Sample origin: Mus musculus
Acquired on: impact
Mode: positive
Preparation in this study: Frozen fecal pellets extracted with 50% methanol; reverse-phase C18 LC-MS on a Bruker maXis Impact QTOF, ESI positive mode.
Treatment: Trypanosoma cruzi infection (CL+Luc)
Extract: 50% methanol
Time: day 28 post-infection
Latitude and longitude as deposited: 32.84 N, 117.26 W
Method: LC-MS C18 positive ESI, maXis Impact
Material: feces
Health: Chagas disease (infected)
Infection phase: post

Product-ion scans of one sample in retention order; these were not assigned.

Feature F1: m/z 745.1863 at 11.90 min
117.0958 / 41
175.1380 / 34
186.1290 / 33
380.2502 / 49
389.2557 / 47
409.2726 / 72
409.7727 / 28
438.2928 / 78
438.7946 / 37
447.2975 / 69
467.3146 / 92
467.8174 / 43
496.3345 / 79
496.8369 / 41
505.3370 / 54
525.3572 / 59
525.8571 / 36
554.3788 / 50
554.8790 / 30
563.3801 / 44
583.3969 / 31
621.4227 / 44
679.4636 / 59
725.5038 / 66
725.8371 / 63
726.1749 / 43
737.5075 / 64
745.1863 / 999

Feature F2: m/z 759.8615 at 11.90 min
117.0960 / 33
175.1374 / 24
380.2500 / 25
389.2576 / 24
402.2649 / 33
409.2740 / 41
431.2863 / 47
433.2804 / 30
438.2933 / 39
447.2974 / 33
460.3080 / 44
460.8075 / 26
467.3149 / 43
489.3267 / 49
489.8294 / 24
491.3222 / 23
496.3357 / 33
518.3464 / 34
525.3572 / 34
547.3704 / 30
554.3800 / 26
576.3924 / 26
621.4230 / 27
665.4534 / 25
679.4690 / 29
723.4918 / 25
737.5071 / 36
759.8624 / 999

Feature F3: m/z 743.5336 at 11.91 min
117.0960 / 289
175.1369 / 255
380.2515 / 308
389.2551 / 351
409.2726 / 525
438.2922 / 551
438.7939 / 293
447.2980 / 493
467.3136 / 552
467.8183 / 236
496.3356 / 495
496.8383 / 251
505.3394 / 345
525.3575 / 450
525.8578 / 229
554.3761 / 309
563.3807 / 301
583.3975 / 228
621.4254 / 329
679.4632 / 402
725.5035 / 309
725.8367 / 357
726.1747 / 202
737.5087 / 450
740.1779 / 600
740.5137 / 999
740.8498 / 613
741.1838 / 320

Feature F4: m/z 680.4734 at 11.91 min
99.0847 / 282
115.0796 / 278
117.0954 / 301
395.2562 / 289
424.2783 / 261
438.2902 / 275
446.2920 / 244
447.2957 / 336
467.3145 / 310
496.3342 / 545
496.8339 / 317
504.3289 / 263
504.8334 / 253
505.3346 / 274
511.3440 / 251
518.3442 / 247
525.3566 / 324
554.3750 / 348
563.3823 / 258
583.3948 / 252
621.4203 / 284
677.4143 / 999
677.9549 / 730
678.2080 / 688
678.4193 / 562
678.4531 / 620
678.7125 / 293
680.4728 / 777

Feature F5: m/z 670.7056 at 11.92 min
117.0961 / 37
157.1292 / 41
233.1829 / 32
388.2478 / 43
395.2551 / 41
410.2628 / 57
417.2692 / 40
419.2627 / 32
439.2908 / 50
453.2982 / 41
467.3106 / 41
468.3092 / 40
475.3110 / 51
477.3064 / 32
497.3216 / 38
504.3318 / 46
511.3399 / 70
533.3524 / 44
535.3458 / 34
569.3843 / 32
620.4157 / 41
627.4200 / 40
635.4166 / 32
667.2032 / 153
667.4506 / 154
667.7035 / 105
667.9582 / 44
670.7064 / 999

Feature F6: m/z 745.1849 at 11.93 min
117.0959 / 42
175.1368 / 34
186.1288 / 27
380.2499 / 51
389.2556 / 46
409.2721 / 64
409.7737 / 28
438.2925 / 75
438.7937 / 36
447.2956 / 57
467.3131 / 75
467.8152 / 46
496.3333 / 72
496.8369 / 32
505.3387 / 45
525.3549 / 64
525.8575 / 32
554.3755 / 41
554.8736 / 24
563.3787 / 43
583.3963 / 32
621.4212 / 43
679.4652 / 52
725.5001 / 38
725.8362 / 37
737.5048 / 61
738.5070 / 26
745.1846 / 999

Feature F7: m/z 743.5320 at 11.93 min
117.0956 / 594
175.1377 / 460
380.2495 / 465
389.2546 / 490
409.2702 / 671
409.7723 / 347
438.2918 / 860
438.7940 / 381
447.2957 / 734
467.3127 / 893
467.8153 / 432
496.3338 / 883
496.8363 / 489
505.3371 / 567
525.3555 / 673
525.8560 / 344
554.3773 / 533
563.3801 / 497
583.3979 / 340
621.4250 / 628
679.4628 / 612
725.5007 / 360
737.5049 / 838
740.1770 / 554
740.2451 / 342
740.5094 / 999
740.8467 / 594
741.1823 / 314

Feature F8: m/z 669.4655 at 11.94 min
117.0967 / 185
226.9562 / 398
424.2740 / 216
439.2816 / 151
446.2899 / 222
447.2957 / 156
467.3155 / 159
490.3189 / 164
497.3240 / 153
504.3344 / 156
505.3353 / 183
511.3380 / 245
519.3401 / 166
526.3456 / 159
554.3746 / 149
584.3870 / 154
598.4025 / 220
613.4089 / 201
665.9565 / 149
666.2065 / 292
666.4620 / 529
666.7182 / 202
666.9478 / 525
667.2036 / 946
667.4523 / 999
667.7060 / 473
667.7951 / 158
667.9514 / 185

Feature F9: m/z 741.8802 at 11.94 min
117.0955 / 531
175.1373 / 410
233.1783 / 286
380.2499 / 574
389.2535 / 535
409.2708 / 783
409.7727 / 301
438.2933 / 995
438.7933 / 448
447.2961 / 767
467.3125 / 999
467.8144 / 465
496.3335 / 977
496.8370 / 460
505.3370 / 622
525.3550 / 731
525.8536 / 392
554.3759 / 537
554.8781 / 354
563.3799 / 498
583.3986 / 350
612.4200 / 283
621.4213 / 605
679.4650 / 763
737.5060 / 745
738.5073 / 319
740.1804 / 551
740.2505 / 306

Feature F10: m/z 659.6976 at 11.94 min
175.1382 / 45
352.2210 / 37
359.2315 / 35
361.2227 / 36
391.2384 / 35
417.2704 / 45
424.2782 / 67
446.2918 / 48
467.3109 / 50
468.3094 / 50
475.3049 / 45
477.3072 / 36
504.3366 / 58
511.3510 / 37
540.3531 / 45
541.3500 / 39
562.3672 / 36
584.3804 / 44
591.8972 / 36
598.4075 / 41
645.1914 / 39
655.9388 / 48
656.1937 / 315
656.4427 / 347
656.6981 / 223
656.9455 / 108
657.4515 / 39
659.6992 / 999

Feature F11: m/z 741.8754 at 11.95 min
117.0954 / 557
175.1363 / 310
186.1278 / 310
351.2273 / 309
380.2480 / 513
389.2523 / 576
409.2688 / 899
409.7722 / 299
438.2895 / 999
438.7920 / 456
447.2931 / 749
467.3103 / 968
467.8138 / 491
496.3315 / 904
496.8333 / 501
505.3362 / 621
525.3523 / 774
525.8539 / 357
554.3737 / 543
554.8739 / 324
563.3785 / 478
583.3931 / 455
621.4201 / 629
679.4599 / 625
737.5002 / 732
738.5041 / 323
740.1735 / 315
740.2450 / 268

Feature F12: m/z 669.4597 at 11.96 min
117.0952 / 365
133.0884 / 366
158.9683 / 328
175.1363 / 244
226.9531 / 520
439.2835 / 226
446.2879 / 268
467.3078 / 320
467.8064 / 236
475.3076 / 274
496.3330 / 317
496.8211 / 251
497.3271 / 271
511.3398 / 229
525.3476 / 221
526.3438 / 256
540.3575 / 256
554.3746 / 212
583.3915 / 250
656.4437 / 258
665.9523 / 221
666.2083 / 750
666.4591 / 441
666.6993 / 262
666.9459 / 547
667.1981 / 999
667.4469 / 973
667.6976 / 426

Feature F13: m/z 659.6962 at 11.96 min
117.0947 / 37
175.1374 / 33
359.2278 / 30
381.2391 / 33
388.2491 / 32
389.2487 / 31
424.2758 / 38
439.2822 / 51
446.2866 / 47
447.2996 / 29
453.2946 / 34
467.3059 / 31
475.3104 / 29
482.3185 / 34
504.3304 / 35
511.8379 / 36
533.3460 / 37
554.3657 / 33
562.3762 / 31
569.3807 / 40
645.4390 / 31
655.9366 / 34
656.1903 / 280
656.4421 / 221
656.6956 / 100
656.9433 / 80
657.1874 / 66
659.6934 / 999

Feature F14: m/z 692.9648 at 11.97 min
175.1370 / 72
186.1287 / 54
380.2465 / 67
381.2427 / 66
402.2565 / 62
409.2675 / 122
438.2904 / 121
447.2931 / 82
460.3060 / 58
467.3107 / 167
496.3255 / 101
505.3310 / 52
525.3444 / 81
547.3633 / 63
554.3643 / 82
554.8787 / 57
576.3889 / 54
583.3953 / 52
583.8971 / 87
584.3826 / 58
621.4104 / 57
641.4350 / 57
679.4560 / 53
681.7046 / 80
689.4443 / 70
690.4608 / 86
690.8068 / 54
692.9642 / 999

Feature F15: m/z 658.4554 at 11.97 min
117.0956 / 106
157.1272 / 103
175.1347 / 122
410.2599 / 98
439.7800 / 81
446.2837 / 116
447.2905 / 92
453.2940 / 104
467.3109 / 80
475.3122 / 115
504.3286 / 106
511.3372 / 104
511.8389 / 100
518.3430 / 84
525.3542 / 92
540.3563 / 105
541.3602 / 85
569.8841 / 91
579.3689 / 85
583.3830 / 85
584.3851 / 87
605.4075 / 80
645.4338 / 88
655.9413 / 800
656.1902 / 999
656.4382 / 766
656.6964 / 358
656.9395 / 246

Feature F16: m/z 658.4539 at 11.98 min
380.2446 / 97
388.2449 / 129
395.2515 / 99
424.2713 / 95
431.2794 / 127
433.2744 / 95
438.2873 / 115
439.2793 / 149
446.2844 / 102
447.2928 / 117
453.7981 / 96
460.3000 / 105
475.3035 / 145
504.3304 / 123
518.3398 / 105
526.3380 / 119
533.3452 / 118
541.3522 / 105
562.3627 / 95
591.3879 / 118
591.8864 / 105
627.4147 / 98
651.4279 / 120
655.9384 / 625
656.1879 / 999
656.4410 / 715
656.6921 / 466
656.9405 / 260

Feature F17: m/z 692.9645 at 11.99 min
117.0943 / 125
175.1355 / 65
380.2490 / 100
389.2501 / 110
409.2629 / 100
410.2606 / 68
431.2818 / 69
438.2902 / 155
447.2900 / 76
467.3111 / 102
490.3146 / 67
496.3266 / 75
525.3508 / 76
554.3702 / 94
563.3755 / 65
583.3981 / 112
583.8998 / 62
607.3913 / 86
611.3638 / 63
612.4091 / 78
641.4239 / 66
665.4374 / 83
669.3995 / 85
679.4588 / 88
690.4633 / 68
690.7968 / 71
691.4624 / 185
692.9628 / 999

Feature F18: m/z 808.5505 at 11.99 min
99.0844 / 29
117.0948 / 49
157.1245 / 33
175.1368 / 31
186.1262 / 31
380.2501 / 26
388.2475 / 28
409.2667 / 32
417.2650 / 24
438.2880 / 48
446.2875 / 42
463.2899 / 25
467.3098 / 30
475.3076 / 38
496.3348 / 39
504.3281 / 32
525.3498 / 28
533.3499 / 43
591.3930 / 24
620.4116 / 26
737.5063 / 29
744.8408 / 29
745.1807 / 30
759.5245 / 42
759.8508 / 49
760.1870 / 37
795.5358 / 32
808.5521 / 999

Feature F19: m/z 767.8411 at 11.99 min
117.0943 / 24
157.1247 / 20
226.9559 / 44
467.3134 / 24
477.3041 / 21
482.3142 / 26
563.3728 / 23
679.4601 / 23
725.4958 / 20
725.8343 / 20
737.5022 / 26
744.4674 / 21
744.8448 / 896
745.1793 / 999
745.5124 / 634
745.8474 / 355
746.1841 / 157
746.5158 / 65
764.1819 / 121
764.5245 / 106
764.8522 / 102
765.1821 / 44
765.5169 / 40
765.8590 / 24

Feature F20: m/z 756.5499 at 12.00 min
99.0840 / 416
117.0941 / 511
175.1368 / 491
373.2377 / 438
380.2489 / 548
389.2519 / 452
402.2609 / 737
409.2684 / 605
431.2789 / 801
433.2761 / 569
438.2885 / 999
447.2932 / 603
460.3005 / 776
460.8037 / 459
467.3098 / 750
467.8133 / 413
489.3198 / 688
496.3323 / 793
496.8312 / 455
505.3339 / 437
518.3431 / 755
525.3509 / 482
547.3625 / 597
554.3678 / 493
621.4155 / 486
665.4428 / 558
723.4877 / 548
737.4987 / 764

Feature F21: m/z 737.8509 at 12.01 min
99.0841 / 304
115.0787 / 323
117.0947 / 972
157.1257 / 343
175.1356 / 679
186.1279 / 409
233.1780 / 431
313.2004 / 308
351.2268 / 332
380.2480 / 624
389.2512 / 746
409.2685 / 775
438.2914 / 942
438.7909 / 350
447.2932 / 960
467.3095 / 999
467.8100 / 335
496.3312 / 836
496.8330 / 302
505.3353 / 847
525.3512 / 739
525.8531 / 328
554.3743 / 586
563.3763 / 739
583.3927 / 357
612.4131 / 260
621.4182 / 752
679.4598 / 891

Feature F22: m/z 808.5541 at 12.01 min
99.0846 / 39
117.0950 / 54
157.1257 / 33
175.1361 / 29
409.2674 / 27
417.2663 / 35
438.2895 / 34
446.2873 / 49
447.2920 / 42
467.3098 / 30
475.3062 / 37
496.3313 / 38
504.3284 / 50
525.3544 / 35
533.3547 / 37
533.8510 / 32
562.3706 / 32
591.3954 / 27
620.4109 / 36
679.4670 / 30
737.4976 / 29
744.8433 / 35
745.1827 / 44
759.5234 / 39
759.8557 / 62
760.1884 / 28
795.5392 / 37
808.5533 / 999

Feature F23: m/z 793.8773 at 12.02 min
99.0844 / 38
117.0952 / 63
175.1353 / 50
380.2492 / 39
389.2512 / 34
409.2727 / 35
424.2732 / 61
438.2890 / 51
447.2928 / 32
453.2933 / 54
467.3079 / 41
482.3150 / 52
482.8193 / 41
496.3315 / 41
511.3409 / 35
525.3553 / 35
540.3559 / 36
563.3770 / 33
679.4579 / 45
737.5021 / 40
744.8461 / 154
745.1803 / 188
745.5165 / 122
745.8503 / 55
774.1989 / 50
774.5319 / 40
774.8628 / 35
793.8779 / 999

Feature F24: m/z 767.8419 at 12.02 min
99.0835 / 20
226.9540 / 51
679.4606 / 24
744.8447 / 925
745.1785 / 999
745.5135 / 719
745.8470 / 310
746.1810 / 165
746.5186 / 54
763.8551 / 24
764.1902 / 117
764.5235 / 136
764.8589 / 114
765.1908 / 58
765.2672 / 23
765.5233 / 41

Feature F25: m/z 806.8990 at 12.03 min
115.0786 / 410
117.0940 / 999
157.1255 / 465
175.1351 / 654
233.1778 / 384
409.2701 / 449
417.2663 / 412
438.2892 / 479
446.2872 / 542
447.2885 / 384
467.3126 / 735
475.3100 / 480
496.3330 / 565
504.3304 / 494
505.3337 / 615
533.3524 / 457
562.3706 / 379
563.3752 / 470
591.3902 / 464
620.4084 / 422
621.4177 / 540
679.4593 / 430
737.4976 / 389
744.8422 / 355
759.5192 / 455
759.8478 / 581
760.1904 / 452
795.5455 / 564

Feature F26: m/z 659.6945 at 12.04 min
117.0948 / 38
380.2551 / 29
405.2496 / 27
409.2706 / 35
424.2788 / 41
439.2835 / 29
446.2893 / 29
453.2912 / 29
460.3031 / 30
467.3086 / 37
475.3077 / 32
489.3186 / 31
496.3289 / 36
504.3307 / 29
526.3467 / 34
533.3510 / 24
540.3581 / 42
541.3438 / 26
554.3730 / 29
554.8737 / 28
562.3731 / 27
591.3894 / 26
613.4072 / 35
653.4197 / 30
656.1932 / 86
656.4435 / 50
656.6941 / 41
659.6957 / 999

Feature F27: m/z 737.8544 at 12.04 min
99.0844 / 301
117.0947 / 923
157.1074 / 327
157.1255 / 403
175.1366 / 677
186.1273 / 389
233.1774 / 412
351.2269 / 398
371.2429 / 290
380.2493 / 565
389.2525 / 831
409.2701 / 892
438.2902 / 899
438.7942 / 385
447.2954 / 962
467.3111 / 999
467.8149 / 312
496.3331 / 803
496.8331 / 357
505.3357 / 790
525.3532 / 688
525.8553 / 293
554.3734 / 539
563.3781 / 660
583.3948 / 380
612.4172 / 290
621.4193 / 647
679.4620 / 784

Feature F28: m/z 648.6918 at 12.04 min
99.0859 / 37
115.0802 / 32
117.0939 / 48
226.9534 / 32
380.2518 / 38
389.2514 / 32
395.2553 / 52
446.2925 / 44
453.2932 / 53
467.3097 / 34
475.3083 / 47
482.3163 / 38
487.3224 / 32
497.3295 / 34
533.3511 / 33
540.3596 / 45
554.3748 / 55
562.3708 / 33
569.3815 / 38
634.4268 / 32
644.9388 / 48
645.1848 / 245
645.4337 / 174
645.6867 / 129
645.9317 / 44
646.4290 / 70
646.9319 / 37
648.6887 / 999

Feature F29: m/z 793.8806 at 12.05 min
99.0845 / 28
117.0948 / 34
157.1261 / 36
175.1374 / 32
380.2491 / 34
395.2547 / 33
409.2692 / 37
424.2725 / 37
438.2899 / 47
447.2987 / 40
453.2970 / 37
467.3105 / 44
482.3141 / 47
482.8185 / 32
496.3312 / 39
511.3391 / 38
511.8423 / 29
525.3488 / 36
540.3596 / 44
554.3743 / 33
621.4174 / 35
679.4595 / 33
737.5018 / 39
744.8467 / 118
745.1808 / 139
745.5116 / 76
767.5121 / 30
793.8804 / 999

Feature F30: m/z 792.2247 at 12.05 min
117.0951 / 649
157.1255 / 350
175.1365 / 434
389.2537 / 313
409.2697 / 448
419.2638 / 314
424.2758 / 412
438.2902 / 553
447.2970 / 373
453.2953 / 406
467.3078 / 403
482.3167 / 581
496.3321 / 504
505.3340 / 358
511.3372 / 426
511.8399 / 302
525.3544 / 364
540.3585 / 314
569.3763 / 344
621.4188 / 332
737.4995 / 309
744.8503 / 994
745.1805 / 999
745.5145 / 749
767.5153 / 393
788.8696 / 501
789.2021 / 641
789.5412 / 382

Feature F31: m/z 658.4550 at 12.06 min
117.0949 / 538
133.0902 / 327
175.1369 / 350
388.2488 / 321
409.2696 / 394
419.2653 / 320
431.2812 / 560
433.2769 / 310
438.2927 / 627
460.3037 / 373
467.3142 / 494
467.8154 / 318
475.3056 / 318
482.3145 / 459
496.3349 / 531
504.3250 / 367
518.3449 / 351
525.3536 / 585
526.3459 / 352
548.3602 / 319
554.3774 / 378
562.3714 / 401
584.3889 / 320
605.9090 / 336
655.9424 / 999
656.1922 / 746
656.4405 / 931
656.6885 / 479

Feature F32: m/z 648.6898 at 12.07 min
117.0950 / 41
175.1376 / 42
373.2433 / 35
380.2497 / 36
417.7701 / 31
424.2765 / 50
438.7913 / 32
446.2898 / 31
447.2941 / 34
467.3130 / 62
489.3206 / 38
489.8248 / 29
496.3331 / 51
504.3285 / 51
525.3497 / 43
554.3699 / 31
562.3730 / 30
569.3734 / 37
583.3881 / 36
606.3929 / 36
621.4159 / 33
645.1838 / 169
645.4351 / 110
645.6866 / 115
645.9292 / 51
646.4323 / 33
646.9308 / 34
648.6898 / 999

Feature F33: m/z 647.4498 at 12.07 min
99.0840 / 114
117.0949 / 124
373.2392 / 124
409.2710 / 113
438.2928 / 140
447.2965 / 140
453.3016 / 139
460.3044 / 137
467.3103 / 169
504.3297 / 119
519.3367 / 133
525.3555 / 176
533.8535 / 116
549.3628 / 109
554.3722 / 112
562.3721 / 109
583.3942 / 128
583.9034 / 125
591.3989 / 119
598.3890 / 125
621.4245 / 145
622.4188 / 109
634.4331 / 109
644.9337 / 470
645.1866 / 999
645.4363 / 718
645.6818 / 310
645.9421 / 169

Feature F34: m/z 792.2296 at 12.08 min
99.0847 / 327
117.0954 / 700
157.1255 / 361
175.1357 / 435
366.2315 / 341
409.2678 / 324
419.2577 / 326
424.2734 / 342
438.2899 / 549
447.2949 / 377
453.2964 / 504
467.3089 / 358
482.3164 / 334
496.3340 / 338
511.3369 / 559
511.8386 / 389
525.3526 / 336
540.3586 / 562
563.3743 / 334
569.3815 / 354
598.4025 / 389
621.4187 / 379
679.4596 / 401
709.4745 / 397
744.8464 / 749
745.1819 / 999
745.5157 / 825
789.2018 / 435

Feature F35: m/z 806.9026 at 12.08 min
99.0842 / 566
117.0943 / 976
157.1271 / 686
175.1361 / 999
186.1304 / 471
233.1805 / 593
388.2442 / 494
409.2679 / 416
417.2688 / 609
438.2921 / 507
446.2894 / 759
447.2926 / 765
467.3158 / 453
475.3065 / 698
475.8067 / 456
496.3307 / 408
496.8340 / 420
504.3316 / 729
504.8331 / 428
505.3354 / 453
533.3504 / 493
554.3758 / 502
562.3721 / 503
563.3790 / 454
621.4221 / 562
679.4625 / 662
737.5051 / 483
795.5484 / 583

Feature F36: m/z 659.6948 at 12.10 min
117.0942 / 42
133.0897 / 30
363.2030 / 26
389.2532 / 29
409.2701 / 31
431.2811 / 35
438.2896 / 53
460.3018 / 36
461.2892 / 26
467.3105 / 51
483.3066 / 27
489.3175 / 29
496.3364 / 47
518.3415 / 35
525.3546 / 50
526.3439 / 27
541.3509 / 29
547.3656 / 33
548.3663 / 29
554.3755 / 33
562.3690 / 29
583.3915 / 27
591.3962 / 28
598.3970 / 30
621.4174 / 32
653.4048 / 30
656.1915 / 31
659.6951 / 999

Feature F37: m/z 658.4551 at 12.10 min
115.0799 / 443
117.0950 / 591
186.1291 / 456
363.2026 / 448
402.2594 / 628
409.2693 / 625
431.2834 / 464
461.2979 / 462
467.3156 / 778
467.8116 / 558
489.3290 / 569
491.3175 / 435
496.3310 / 767
496.8334 / 611
497.3334 / 479
505.3290 / 604
512.3300 / 491
525.3544 / 999
525.8599 / 635
526.3464 / 712
547.3659 / 498
554.3695 / 619
569.3792 / 477
583.4016 / 762
621.4201 / 528
653.4041 / 495
656.1923 / 614
656.4438 / 806

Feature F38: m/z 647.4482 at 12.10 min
117.0945 / 247
157.1256 / 197
389.2575 / 204
405.2471 / 178
409.2684 / 412
438.2900 / 242
439.2842 / 176
447.2885 / 207
460.2988 / 187
467.3075 / 196
467.8130 / 177
475.3116 / 193
482.3173 / 170
496.3326 / 279
504.3301 / 170
505.3275 / 191
518.3486 / 189
525.3571 / 199
540.3561 / 176
547.3655 / 201
548.3586 / 172
583.3918 / 208
613.4097 / 227
621.4228 / 210
644.9312 / 563
645.1855 / 999
645.4339 / 546
645.6901 / 336

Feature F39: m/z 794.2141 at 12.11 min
99.0848 / 38
117.0945 / 62
157.1261 / 43
175.1367 / 49
395.2543 / 47
409.2715 / 53
419.2643 / 46
424.2756 / 54
438.2907 / 68
447.2946 / 51
453.2961 / 61
453.7961 / 41
467.3110 / 50
482.3167 / 67
482.8172 / 39
496.3310 / 63
496.8323 / 40
511.3370 / 64
511.8402 / 40
525.3528 / 49
540.3581 / 61
737.5043 / 49
744.8490 / 90
745.1820 / 108
745.5158 / 78
745.8526 / 50
767.5126 / 38
794.2144 / 999

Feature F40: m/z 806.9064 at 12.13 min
87.0483 / 409
99.0847 / 598
115.0800 / 589
117.0952 / 999
157.1259 / 521
175.1377 / 813
215.1512 / 413
233.1782 / 478
380.2508 / 422
388.2464 / 437
417.2657 / 563
438.2880 / 673
438.7943 / 496
446.2886 / 841
447.2957 / 627
467.3080 / 511
475.3091 / 743
504.3321 / 647
505.3342 / 478
525.3556 / 612
533.3525 / 651
533.8553 / 403
562.3727 / 944
563.3763 / 474
579.3732 / 472
679.4620 / 486
753.4990 / 467
795.5501 / 463

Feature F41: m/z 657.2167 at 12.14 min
117.0935 / 671
133.0904 / 609
175.1355 / 750
380.2488 / 616
402.2616 / 485
409.2698 / 987
425.2644 / 579
431.2824 / 548
438.2909 / 999
447.2965 / 600
460.3020 / 657
467.3148 / 913
489.3224 / 634
496.3360 / 853
496.8324 / 523
505.3381 / 663
511.3401 / 485
512.3285 / 517
518.3393 / 576
525.3505 / 999
554.3750 / 611
570.3708 / 540
577.3805 / 479
583.3992 / 772
595.3713 / 491
612.4135 / 679
621.4178 / 480
637.4304 / 502

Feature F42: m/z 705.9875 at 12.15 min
99.0857 / 284
115.0781 / 277
117.0954 / 661
133.0900 / 283
175.1373 / 614
438.2906 / 438
439.2838 / 290
447.2936 / 355
475.3100 / 319
482.3183 / 263
496.3266 / 371
504.3316 / 293
505.3356 / 282
548.3600 / 280
562.3727 / 319
563.3780 / 362
584.3934 / 267
620.4192 / 253
621.4174 / 289
635.4120 / 260
642.4402 / 249
702.9792 / 269
703.2343 / 260
703.4691 / 919
703.7197 / 999
703.9766 / 957
704.2153 / 482
704.4753 / 435

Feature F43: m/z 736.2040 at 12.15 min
99.0849 / 370
115.0793 / 317
117.0954 / 999
157.1271 / 425
175.1376 / 938
186.1289 / 564
233.1786 / 731
313.2004 / 360
380.2493 / 454
389.2547 / 775
409.2713 / 860
438.2912 / 914
438.7921 / 491
447.2970 / 845
467.3109 / 899
467.8149 / 532
496.3336 / 920
496.8353 / 377
505.3363 / 978
525.3586 / 619
525.8552 / 404
554.3757 / 549
554.8727 / 348
563.3811 / 859
583.3975 / 331
621.4190 / 838
679.4601 / 772
718.2394 / 343

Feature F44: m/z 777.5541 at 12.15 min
117.0953 / 499
157.1255 / 274
175.1374 / 499
186.1295 / 270
233.1777 / 230
389.2559 / 289
402.2593 / 233
431.2830 / 338
438.2927 / 337
460.3026 / 349
460.8069 / 231
467.3119 / 428
489.3250 / 314
491.3297 / 255
496.3310 / 348
505.3383 / 305
518.3462 / 436
554.3752 / 250
563.3793 / 285
665.4449 / 229
723.4943 / 271
737.5073 / 313
759.5229 / 252
759.8542 / 283
774.2015 / 858
774.5378 / 999
774.8704 / 675
775.1992 / 468

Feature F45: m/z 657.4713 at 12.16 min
117.0946 / 499
173.1019 / 492
175.1367 / 567
380.2534 / 692
409.2707 / 999
424.2739 / 502
431.2852 / 820
438.2965 / 865
439.2862 / 517
447.2971 / 647
467.3142 / 937
482.3143 / 474
483.3179 / 532
489.3271 / 544
496.3317 / 876
496.8333 / 545
505.3360 / 507
512.3324 / 807
525.3575 / 884
541.3526 / 649
548.3546 / 559
554.3763 / 720
554.8759 / 579
583.3961 / 480
595.3612 / 480
599.3900 / 542
599.8950 / 509
653.4102 / 627

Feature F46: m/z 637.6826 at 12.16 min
87.0486 / 39
99.0850 / 58
158.9699 / 61
175.1390 / 40
226.9545 / 77
380.2517 / 56
389.2556 / 56
409.2711 / 59
417.2688 / 47
424.2791 / 42
429.2922 / 39
438.2907 / 95
438.7866 / 42
467.3121 / 80
482.3174 / 45
496.3352 / 59
525.3590 / 98
525.8668 / 39
554.3740 / 55
555.3740 / 59
583.3946 / 68
583.8960 / 42
584.3933 / 44
634.1780 / 179
634.4359 / 132
634.6833 / 92
634.9380 / 44
637.6846 / 999

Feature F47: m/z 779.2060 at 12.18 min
99.0845 / 40
117.0952 / 52
175.1372 / 59
380.2495 / 48
389.2547 / 43
402.2622 / 48
409.2679 / 44
431.2809 / 67
438.2910 / 65
447.2940 / 59
460.3073 / 53
467.3137 / 51
489.3254 / 59
489.8226 / 44
491.3211 / 50
496.3347 / 52
505.3358 / 47
518.3470 / 46
525.3527 / 51
547.3688 / 41
576.3912 / 38
621.4211 / 41
679.4626 / 36
723.4910 / 52
737.5067 / 47
759.5240 / 53
759.8605 / 50
779.2068 / 999

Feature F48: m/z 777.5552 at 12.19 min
117.0952 / 788
157.1250 / 404
175.1378 / 512
186.1292 / 376
375.2395 / 434
389.2556 / 385
402.2607 / 489
409.2722 / 455
431.2850 / 617
438.2900 / 540
447.2954 / 546
460.3048 / 526
467.3120 / 483
489.3245 / 408
496.3314 / 605
496.8352 / 384
505.3344 / 369
518.3441 / 462
525.3558 / 441
563.3802 / 434
576.3915 / 359
621.4216 / 481
665.4432 / 504
737.5052 / 456
774.1998 / 789
774.5332 / 999
774.8717 / 556
775.1950 / 452

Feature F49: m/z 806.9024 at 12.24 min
99.0854 / 543
115.0793 / 438
117.0953 / 999
133.0912 / 364
157.1259 / 697
177.1223 / 364
233.1743 / 543
389.2523 / 372
417.7692 / 530
446.2853 / 386
447.2943 / 530
460.3005 / 425
467.3059 / 631
475.8029 / 557
496.8364 / 565
525.3514 / 478
533.3459 / 574
540.8607 / 377
561.8514 / 434
562.3755 / 368
562.8754 / 399
591.3994 / 570
621.4194 / 548
695.4532 / 412
737.4966 / 806
764.5394 / 381
795.5469 / 609
803.8558 / 442
